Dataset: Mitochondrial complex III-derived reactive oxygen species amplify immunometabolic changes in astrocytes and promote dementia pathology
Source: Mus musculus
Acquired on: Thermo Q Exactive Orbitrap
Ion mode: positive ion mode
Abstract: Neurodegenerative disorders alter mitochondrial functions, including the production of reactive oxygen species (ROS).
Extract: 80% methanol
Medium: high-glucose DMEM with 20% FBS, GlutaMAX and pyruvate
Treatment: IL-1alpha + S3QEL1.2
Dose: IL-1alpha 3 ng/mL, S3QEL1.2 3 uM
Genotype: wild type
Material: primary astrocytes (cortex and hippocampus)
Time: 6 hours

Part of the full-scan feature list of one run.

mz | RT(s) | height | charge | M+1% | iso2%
320.294 | 175 | 3.1e5 | - | - | -
288.216 | 175 | 3.0e5 | 1 | 14 | -
266.172 | 175 | 2.7e5 | - | - | -
168.123 | 175 | 2.6e5 | - | - | -
302.243 | 175 | 2.3e5 | 1 | 22 | -
358.258 | 175 | 1.7e5 | 1 | 21 | -
173.078 | 175 | 1.5e5 | - | - | -
190.090 | 175 | 6.4e4 | - | - | -
300.217 | 175 | 5.5e4 | - | - | -
169.133 | 175 | 5.5e4 | - | - | -
143.081 | 175 | 4.3e4 | - | - | -
198.185 | 175 | 3.5e4 | - | - | -
432.310 | 176 | 1.8e5 | 1 | 26 | -
286.201 | 176 | 1.3e5 | - | - | -
239.139 | 176 | 1.2e5 | - | - | -
472.303 | 176 | 9.0e4 | - | - | -
414.300 | 176 | 8.5e4 | 1 | 28 | -
231.124 | 176 | 7.5e4 | - | - | -
349.258 | 176 | 3.6e4 | - | - | -
450.321 | 177 | 2.4e5 | 1 | 27 | -
467.348 | 177 | 1.3e5 | 1 | 25 | -
115.087 | 177 | 4.7e4 | - | - | -
571.213 | 177 | 4.3e4 | 1 | 43 | -
261.121 | 177 | 3.8e4 | - | - | -
74.060 | 179 | 2.8e5 | - | - | -
332.243 | 179 | 2.3e5 | 1 | 18 | -
129.102 | 179 | 1.2e5 | - | - | -
274.201 | 179 | 1.1e5 | - | - | -
330.227 | 179 | 5.0e4 | - | - | -
206.027 | 179 | 4.8e4 | - | - | -
207.078 | 179 | 4.4e4 | - | - | -
230.175 | 179 | 3.4e4 | - | - | -
494.285 | 179 | 3.3e4 | - | - | -
183.061 | 180 | 8.7e4 | - | - | -
193.002 | 180 | 4.5e4 | - | - | -
199.119 | 181 | 8.2e4 | - | - | -
208.075 | 181 | 6.8e4 | - | - | -
86.024 | 183 | 3.7e4 | - | - | -
118.083 | 184 | 3.2e4 | - | - | -
533.325 | 185 | 4.6e4 | 1 | 40 | -
79.028 | 187 | 1.6e5 | - | - | -
128.143 | 188 | 3.6e4 | - | - | -
284.898 | 189 | 3.1e4 | - | - | -
226.939 | 190 | 1.1e5 | - | - | -
124.964 | 190 | 5.6e4 | - | - | -
184.060 | 192 | 1.5e5 | - | - | -
121.047 | 192 | 5.6e4 | - | - | -
239.025 | 192 | 5.4e4 | - | - | -
393.297 | 192 | 5.1e4 | - | - | -
144.138 | 192 | 3.3e4 | - | - | -
202.038 | 193 | 2.9e5 | 1 | 13 | 12
123.049 | 193 | 8.1e4 | - | - | -
97.076 | 193 | 6.0e4 | - | - | -
114.055 | 193 | 6.0e4 | - | - | -
120.043 | 193 | 4.2e4 | - | - | -
185.023 | 193 | 3.6e4 | - | - | -
118.082 | 193 | 3.1e4 | - | - | -
101.003 | 194 | 5.3e4 | - | - | -
158.035 | 194 | 3.8e4 | - | - | -
120.044 | 194 | 3.4e4 | - | - | -
84.057 | 194 | 3.1e4 | - | - | -
138.066 | 194 | 3.1e4 | - | - | -
243.064 | 195 | 6.6e4 | - | - | -
791.563 | 195 | 3.7e4 | - | - | -
164.070 | 195 | 3.1e4 | - | - | -
96.048 | 197 | 3.0e5 | - | - | -
123.061 | 197 | 1.0e5 | - | - | -
123.050 | 199 | 1.4e5 | - | - | -
840.572 | 199 | 5.5e4 | - | - | -
776.556 | 199 | 5.0e4 | - | - | -
94.045 | 199 | 4.1e4 | - | - | -
123.059 | 200 | 1.4e5 | - | - | -
127.086 | 200 | 3.8e4 | - | - | -
79.035 | 200 | 3.7e4 | - | - | -
165.066 | 200 | 3.2e4 | - | - | -
94.032 | 202 | 1.4e5 | - | - | -
80.049 | 202 | 6.3e4 | - | - | -
129.066 | 202 | 3.6e4 | - | - | -
123.091 | 202 | 3.3e4 | - | - | -
79.028 | 203 | 1.5e5 | - | - | -
79.040 | 203 | 9.5e4 | - | - | -
185.092 | 203 | 4.9e4 | - | - | -
79.009 | 203 | 4.4e4 | - | - | -
108.044 | 203 | 3.1e4 | - | - | -
164.082 | 204 | 1.4e5 | - | - | -
119.060 | 204 | 6.7e4 | - | - | -
124.052 | 206 | 2.1e5 | - | - | -
186.185 | 206 | 6.3e4 | - | - | -
107.967 | 207 | 6.3e4 | - | - | -
336.289 | 208 | 8.3e4 | 1 | 25 | -
230.247 | 208 | 8.0e4 | - | - | -
123.061 | 208 | 7.9e4 | - | - | -
82.945 | 208 | 5.7e4 | - | - | -
96.922 | 208 | 4.4e4 | - | - | -
164.930 | 208 | 3.4e4 | - | - | -
80.948 | 210 | 1.3e5 | - | - | -
838.629 | 211 | 3.1e4 | - | - | -
839.561 | 212 | 3.1e4 | - | - | -
203.183 | 213 | 4.3e4 | - | - | -
121.974 | 216 | 3.3e4 | - | - | -
373.321 | 217 | 3.3e4 | - | - | -
150.058 | 219 | 6.8e4 | - | - | -
167.093 | 221 | 3.0e5 | 1 | 9 | -
261.189 | 221 | 5.7e4 | - | - | -
79.029 | 224 | 1.9e5 | - | - | -
197.103 | 227 | 4.4e4 | - | - | -
260.185 | 228 | 3.5e5 | - | - | -
148.993 | 228 | 4.0e4 | - | - | -
188.092 | 235 | 5.0e4 | - | - | -
126.066 | 236 | 1.2e5 | - | - | -
240.144 | 236 | 5.3e4 | - | - | -
122.071 | 236 | 3.5e4 | - | - | -
140.082 | 237 | 6.6e4 | - | - | -
263.096 | 237 | 4.3e4 | - | - | -
245.099 | 239 | 1.8e5 | - | - | -
302.196 | 239 | 1.4e5 | - | - | -
223.117 | 240 | 9.7e4 | - | - | -
193.108 | 240 | 3.7e4 | - | - | -
202.216 | 243 | 4.7e4 | - | - | -
258.170 | 244 | 6.0e4 | - | - | -
151.071 | 246 | 4.7e4 | - | - | -
170.072 | 248 | 8.1e4 | - | - | -
153.078 | 249 | 9.3e4 | - | - | -
171.078 | 249 | 3.8e4 | - | - | -
134.060 | 250 | 3.5e5 | 1 | 9 | -
124.076 | 250 | 7.2e4 | - | - | -
199.180 | 250 | 6.2e4 | - | - | -
154.086 | 250 | 4.5e4 | - | - | -
214.087 | 252 | 7.2e4 | - | - | -
202.086 | 252 | 4.4e4 | - | - | -
196.077 | 253 | 4.5e4 | - | - | -
84.057 | 253 | 3.7e4 | - | - | -
170.087 | 254 | 5.5e4 | - | - | -
155.118 | 257 | 3.8e4 | - | - | -
98.060 | 258 | 4.4e4 | - | - | -
305.215 | 261 | 3.2e4 | - | - | -
440.053 | 263 | 9.0e4 | - | - | -
148.097 | 265 | 3.0e5 | - | - | -
304.211 | 265 | 1.9e5 | - | - | -
272.185 | 265 | 1.7e5 | 1 | 18 | -
753.083 | 265 | 9.5e4 | - | - | -
207.124 | 265 | 6.3e4 | - | - | -
776.069 | 265 | 3.3e4 | - | - | -
399.027 | 266 | 3.4e5 | - | - | -
168.065 | 266 | 5.3e4 | - | - | -
484.004 | 266 | 3.1e4 | - | - | -
101.071 | 267 | 1.9e5 | - | - | -
159.076 | 267 | 1.4e5 | - | - | -
79.029 | 269 | 2.2e5 | - | - | -
416.250 | 269 | 7.6e4 | 1 | 25 | -
357.059 | 270 | 9.2e4 | - | - | -
754.087 | 270 | 5.6e4 | 1 | 34 | -
117.066 | 270 | 4.8e4 | - | - | -
775.064 | 270 | 4.6e4 | - | - | -
396.152 | 270 | 3.5e4 | - | - | -
441.058 | 270 | 3.1e4 | - | - | -
400.031 | 271 | 8.5e4 | - | - | -
261.121 | 271 | 3.5e4 | - | - | -
456.985 | 272 | 6.9e4 | - | - | -
415.001 | 272 | 6.9e4 | - | - | -
459.085 | 272 | 4.8e4 | 1 | 42 | -
142.086 | 274 | 5.8e4 | - | - | -
374.171 | 275 | 1.5e5 | 1 | 27 | -
100.039 | 275 | 5.1e4 | - | - | -
131.081 | 278 | 3.3e4 | - | - | -
176.106 | 279 | 3.8e4 | - | - | -
162.058 | 280 | 4.9e4 | - | - | -
118.082 | 280 | 3.1e4 | - | - | -
206.117 | 281 | 3.8e4 | - | - | -
118.122 | 284 | 5.0e4 | - | - | -
248.169 | 285 | 9.3e4 | - | - | -
86.024 | 287 | 3.7e4 | - | - | -
85.076 | 287 | 3.4e4 | - | - | -
238.045 | 289 | 4.4e4 | - | - | -
266.138 | 291 | 5.3e4 | - | - | -
466.316 | 291 | 4.0e4 | - | - | -
244.154 | 292 | 1.5e5 | 1 | 14 | -
118.082 | 292 | 3.4e4 | - | - | -
240.102 | 295 | 5.4e4 | - | - | -
283.103 | 297 | 7.0e4 | - | - | -
175.030 | 297 | 5.9e4 | - | - | -
151.061 | 299 | 1.3e5 | - | - | -
290.196 | 299 | 3.5e4 | - | - | -
305.085 | 300 | 6.4e4 | - | - | -
150.112 | 302 | 7.5e4 | - | - | -
341.156 | 302 | 3.6e4 | - | - | -
111.092 | 303 | 5.4e4 | - | - | -
182.033 | 304 | 4.7e4 | - | - | -
84.057 | 306 | 3.2e4 | - | - | -
176.037 | 308 | 5.3e4 | - | - | -
254.136 | 310 | 3.2e4 | - | - | -
160.133 | 312 | 9.9e4 | - | - | -
513.303 | 312 | 4.6e4 | - | - | -
251.077 | 314 | 3.7e5 | 1 | 11 | -
137.046 | 314 | 3.0e5 | 1 | 7 | -
289.033 | 314 | 5.6e4 | - | - | -
273.059 | 315 | 2.1e5 | 1 | 11 | -
314.085 | 315 | 5.2e4 | - | - | -
309.130 | 316 | 4.7e4 | - | - | -
118.082 | 316 | 4.2e4 | - | - | -
224.029 | 318 | 1.7e5 | 1 | 11 | -
281.988 | 318 | 3.4e4 | - | - | -
257.113 | 319 | 5.0e4 | - | - | -
325.064 | 319 | 3.8e4 | - | - | -
134.117 | 322 | 3.0e5 | - | - | -
244.067 | 326 | 4.9e4 | - | - | -
190.050 | 327 | 9.2e4 | - | - | -
153.090 | 327 | 7.4e4 | - | - | -
280.043 | 327 | 4.6e4 | - | - | -
155.081 | 327 | 4.4e4 | - | - | -
222.085 | 328 | 5.0e5 | 1 | 9 | -
258.108 | 328 | 4.4e4 | - | - | -
326.207 | 328 | 4.3e4 | - | - | -
183.076 | 330 | 3.0e5 | 1 | 9 | -
238.058 | 330 | 4.3e4 | - | - | -
276.180 | 334 | 3.6e5 | 1 | 14 | -
236.095 | 334 | 1.0e5 | - | - | -
118.082 | 334 | 4.6e4 | - | - | -
115.086 | 335 | 1.2e5 | - | - | -
114.061 | 338 | 1.4e5 | - | - | -
114.075 | 340 | 3.8e4 | - | - | -
114.062 | 341 | 2.6e5 | - | - | -
114.055 | 341 | 4.0e4 | - | - | -
177.074 | 343 | 4.4e5 | 1 | 6 | -
148.042 | 343 | 1.7e5 | - | - | -
231.145 | 343 | 1.2e5 | - | - | -
228.122 | 343 | 1.0e5 | - | - | -
158.030 | 343 | 7.1e4 | - | - | -
116.082 | 343 | 6.7e4 | - | - | -
155.093 | 343 | 4.7e4 | - | - | -
178.109 | 343 | 3.6e4 | - | - | -
127.058 | 343 | 3.4e4 | - | - | -
218.051 | 343 | 3.1e4 | - | - | -
152.022 | 344 | 4.9e5 | 1 | 5 | 8
249.107 | 344 | 4.5e5 | 1 | 8 | -
237.083 | 344 | 6.6e4 | - | - | -
278.059 | 344 | 5.8e4 | - | - | -
194.006 | 344 | 4.0e4 | - | - | -
174.087 | 344 | 3.4e4 | - | - | -
330.165 | 345 | 8.7e4 | - | - | -
176.037 | 345 | 4.4e4 | - | - | -
265.106 | 345 | 3.8e4 | - | - | -
360.062 | 345 | 3.6e4 | - | - | -
166.072 | 347 | 9.4e4 | - | - | -
162.112 | 347 | 3.5e4 | - | - | -
255.093 | 347 | 3.1e4 | - | - | -
197.128 | 349 | 1.7e5 | 1 | 11 | -
192.102 | 349 | 5.3e4 | - | - | -
118.082 | 349 | 3.6e4 | - | - | -
144.927 | 353 | 1.2e5 | - | - | -
210.079 | 353 | 3.5e4 | - | - | -
286.996 | 355 | 5.2e4 | - | - | -
262.977 | 356 | 5.7e4 | - | - | -
138.055 | 356 | 4.5e4 | - | - | -
352.968 | 356 | 3.9e4 | - | - | -
219.136 | 356 | 3.2e4 | - | - | -
212.074 | 356 | 3.2e4 | - | - | -
164.930 | 357 | 6.1e4 | - | - | -
240.120 | 357 | 5.1e4 | - | - | -
184.980 | 357 | 4.8e4 | - | - | -
99.075 | 357 | 4.1e4 | - | - | -
223.041 | 357 | 3.3e4 | - | - | -
206.027 | 359 | 3.2e5 | 1 | 11 | 15
199.001 | 359 | 1.6e5 | - | - | -
329.006 | 359 | 1.3e5 | - | - | -
168.946 | 359 | 5.7e4 | - | - | -
118.090 | 359 | 4.5e4 | - | - | -
158.123 | 359 | 3.1e4 | - | - | -
146.019 | 360 | 8.4e4 | - | - | -
288.030 | 360 | 6.0e4 | - | - | -
180.099 | 360 | 4.2e4 | - | - | -
118.090 | 361 | 5.2e4 | - | - | -
249.001 | 361 | 5.0e4 | - | - | -
226.081 | 363 | 7.2e4 | - | - | -
200.996 | 363 | 6.2e4 | - | - | -
248.064 | 363 | 3.9e4 | - | - | -
161.117 | 363 | 3.2e4 | - | - | -
241.154 | 364 | 2.3e5 | 1 | 16 | -
102.128 | 365 | 1.6e5 | - | - | -
186.995 | 365 | 3.2e4 | - | - | -
117.113 | 368 | 9.7e4 | - | - | -
197.027 | 368 | 6.3e4 | - | - | -
320.096 | 368 | 3.5e4 | - | - | -
204.993 | 368 | 3.1e4 | - | - | -
197.001 | 369 | 8.8e4 | - | - | -
139.050 | 369 | 7.0e4 | - | - | -
118.082 | 369 | 5.0e4 | - | - | -
271.064 | 369 | 3.8e4 | - | - | -
293.046 | 369 | 3.8e4 | - | - | -
211.055 | 369 | 3.4e4 | - | - | -
175.045 | 371 | 1.5e5 | 1 | 15 | 14
216.071 | 371 | 1.1e5 | - | - | -
167.091 | 371 | 8.9e4 | - | - | -
249.082 | 371 | 5.3e4 | - | - | -
205.047 | 371 | 5.1e4 | - | - | -
298.114 | 371 | 3.9e4 | - | - | -
184.118 | 371 | 3.1e4 | - | - | -
248.004 | 372 | 4.9e4 | - | - | -
247.004 | 376 | 3.4e5 | - | - | -
304.962 | 376 | 4.1e4 | - | - | -
178.072 | 377 | 5.0e4 | - | - | -
160.025 | 377 | 3.7e4 | - | - | -
195.099 | 379 | 1.7e5 | - | - | -
207.081 | 379 | 7.8e4 | - | - | -
138.043 | 379 | 7.4e4 | - | - | -
222.959 | 379 | 3.8e4 | - | - | -
175.002 | 380 | 4.8e5 | 1 | 6 | 8
181.009 | 380 | 1.4e5 | - | - | -
548.290 | 380 | 3.8e4 | - | - | -
127.123 | 381 | 1.7e5 | 1 | 11 | -
295.066 | 381 | 8.2e4 | - | - | -
202.991 | 381 | 3.9e4 | - | - | -
279.068 | 383 | 4.3e4 | - | - | -
242.015 | 383 | 4.1e4 | - | - | -
222.042 | 383 | 3.2e4 | - | - | -
225.033 | 384 | 3.3e5 | 1 | 12 | 14
220.044 | 384 | 7.5e4 | - | - | -
102.066 | 384 | 6.2e4 | - | - | -
202.067 | 384 | 3.9e4 | - | - | -
241.018 | 384 | 3.6e4 | - | - | -
203.062 | 385 | 4.3e5 | 1 | 11 | 14
184.057 | 385 | 4.3e5 | 1 | 11 | 13
225.083 | 385 | 2.7e5 | - | - | -
244.089 | 385 | 2.6e5 | 1 | 11 | 14
183.023 | 385 | 5.1e4 | - | - | -
227.081 | 385 | 4.1e4 | - | - | -
83.021 | 385 | 3.2e4 | - | - | -
178.086 | 387 | 2.7e5 | 1 | 7 | -
129.102 | 387 | 5.2e4 | - | - | -
239.050 | 387 | 4.5e4 | - | - | -
140.068 | 392 | 9.9e4 | - | - | -
210.100 | 393 | 3.1e5 | 1 | 10 | -
154.044 | 393 | 1.7e5 | - | - | -
352.061 | 393 | 1.6e5 | 1 | 29 | 13
330.090 | 393 | 1.4e5 | - | - | -
308.109 | 393 | 8.0e4 | - | - | -
434.064 | 393 | 3.8e4 | - | - | -
136.112 | 393 | 3.1e4 | - | - | -
126.055 | 394 | 4.4e5 | - | - | -
112.050 | 394 | 3.3e5 | - | - | -
238.012 | 394 | 2.2e5 | - | - | -
103.054 | 394 | 1.9e5 | - | - | -
152.070 | 394 | 9.7e4 | - | - | -
120.102 | 394 | 5.9e4 | - | - | -
118.083 | 394 | 4.1e4 | - | - | -
435.150 | 394 | 3.6e4 | - | - | -
153.050 | 394 | 3.5e4 | - | - | -
286.150 | 396 | 2.6e5 | 1 | 13 | -
131.049 | 396 | 2.1e5 | - | - | -
228.097 | 396 | 1.8e5 | - | - | -
250.079 | 396 | 1.5e5 | - | - | -
457.119 | 396 | 1.0e5 | 1 | 35 | -
120.076 | 396 | 9.5e4 | - | - | -
292.053 | 396 | 8.9e4 | - | - | -
568.157 | 396 | 5.3e4 | - | - | -
413.167 | 396 | 3.9e4 | - | - | -
146.081 | 396 | 3.4e4 | - | - | -
181.014 | 396 | 3.1e4 | - | - | -
311.085 | 397 | 2.5e5 | 1 | 21 | 15
202.155 | 397 | 2.1e5 | - | - | -
270.058 | 397 | 1.3e5 | - | - | -
286.089 | 397 | 6.0e4 | - | - | -
149.071 | 397 | 4.5e4 | - | - | -
266.053 | 397 | 3.8e4 | - | - | -
327.059 | 397 | 3.4e4 | - | - | -
403.077 | 397 | 3.4e4 | - | - | -
188.176 | 397 | 3.3e4 | - | - | -
183.113 | 398 | 8.0e4 | - | - | -
91.054 | 398 | 8.0e4 | - | - | -
546.175 | 398 | 7.8e4 | 1 | 22 | -
425.072 | 398 | 6.3e4 | - | - | -
590.138 | 398 | 4.6e4 | - | - | -
644.179 | 398 | 3.5e4 | - | - | -
266.087 | 398 | 3.3e4 | - | - | -
140.070 | 398 | 3.1e4 | - | - | -
185.114 | 398 | 3.1e4 | - | - | -
166.097 | 399 | 2.2e5 | - | - | -
563.179 | 399 | 1.4e5 | - | - | -
124.024 | 399 | 1.3e5 | - | - | -
158.081 | 399 | 8.9e4 | - | - | -
302.124 | 399 | 8.0e4 | - | - | -
504.264 | 399 | 7.0e4 | - | - | -
118.082 | 399 | 5.6e4 | - | - | -
521.215 | 399 | 5.0e4 | - | - | -
142.050 | 399 | 4.3e4 | - | - | -
104.061 | 399 | 4.2e4 | - | - | -
84.057 | 399 | 3.9e4 | - | - | -
418.140 | 399 | 3.8e4 | - | - | -
270.108 | 399 | 3.7e4 | - | - | -
166.096 | 401 | 4.6e5 | 1 | 21 | 109
397.110 | 401 | 3.7e5 | - | - | -
147.113 | 401 | 3.3e5 | - | - | -
120.084 | 401 | 2.5e5 | - | - | -
166.102 | 401 | 1.4e5 | - | - | -
290.105 | 401 | 1.4e5 | - | - | -
153.090 | 401 | 1.1e5 | - | - | -
120.087 | 401 | 1.1e5 | - | - | -
727.246 | 401 | 1.0e5 | 1 | 64 | 21
414.157 | 401 | 9.0e4 | - | - | -
120.090 | 401 | 7.4e4 | - | - | -
